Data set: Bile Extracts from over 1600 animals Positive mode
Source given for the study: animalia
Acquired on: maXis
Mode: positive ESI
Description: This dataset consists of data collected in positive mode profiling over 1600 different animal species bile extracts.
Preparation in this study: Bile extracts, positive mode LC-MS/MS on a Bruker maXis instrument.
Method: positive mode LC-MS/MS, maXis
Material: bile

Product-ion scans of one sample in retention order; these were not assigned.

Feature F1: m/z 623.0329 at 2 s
393.9700 (27), 413.9751 (15), 415.9727 (17), 455.9873 (20), 475.9940 (25), 477.9897 (40), 540.0067 (100), 541.0103 (13), 558.0174 (37), 623.0307 (93)

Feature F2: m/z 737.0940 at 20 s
114.0679 (11), 116.0417 (4), 116.0685 (32), 117.0742 (4), 477.9605 (4), 539.9967 (5), 621.9356 (9), 622.0276 (100), 622.9686 (4), 623.0264 (16)

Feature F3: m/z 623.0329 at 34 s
393.9691 (22), 413.9766 (19), 415.9724 (16), 455.9886 (20), 475.9953 (26), 477.9899 (41), 540.0060 (100), 541.0100 (14), 558.0168 (37), 623.0324 (89)

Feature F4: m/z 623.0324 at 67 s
393.9704 (23), 413.9761 (17), 415.9743 (17), 455.9879 (22), 475.9934 (23), 477.9888 (38), 540.0075 (100), 541.0089 (12), 558.0185 (33), 623.0320 (85)

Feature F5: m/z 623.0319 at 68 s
393.9711 (23), 413.9745 (15), 415.9720 (12), 455.9875 (19), 475.9956 (23), 477.9889 (37), 540.0065 (100), 541.0093 (12), 558.0169 (32), 623.0331 (85)

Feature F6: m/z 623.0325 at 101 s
331.9505 (11), 393.9680 (25), 413.9754 (15), 415.9745 (17), 455.9850 (25), 475.9900 (24), 477.9900 (40), 540.0067 (100), 558.0175 (38), 623.0320 (94)

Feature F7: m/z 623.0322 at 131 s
393.9682 (25), 413.9774 (15), 415.9720 (15), 455.9890 (20), 475.9946 (24), 477.9907 (37), 540.0065 (100), 541.0134 (12), 558.0174 (35), 623.0306 (88)

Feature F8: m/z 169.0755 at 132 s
102.9713 (8), 110.9750 (4), 115.0533 (20), 134.0642 (7), 137.0842 (6), 142.0385 (9), 142.0702 (5), 165.0038 (4), 169.0782 (100)

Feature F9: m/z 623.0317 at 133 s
331.9537 (14), 393.9713 (21), 413.9771 (15), 415.9735 (17), 455.9857 (21), 475.9919 (25), 477.9873 (42), 540.0059 (100), 558.0170 (35), 623.0328 (84)

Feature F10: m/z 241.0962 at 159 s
124.0758 (4), 155.0818 (4), 168.0668 (12), 169.0754 (68), 170.0868 (6), 181.0727 (28), 182.0852 (11), 183.0828 (4), 195.0885 (8), 241.0968 (100)

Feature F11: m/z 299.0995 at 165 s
141.0692 (4), 181.0754 (5), 198.0798 (6), 212.0706 (100), 213.0753 (17), 237.1264 (7), 238.0788 (7), 257.2574 (5), 268.0846 (5), 268.1600 (14)

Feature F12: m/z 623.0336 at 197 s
331.9512 (14), 393.9691 (27), 413.9775 (14), 415.9725 (16), 455.9867 (22), 475.9923 (24), 477.9884 (38), 540.0070 (100), 558.0187 (33), 623.0314 (86)
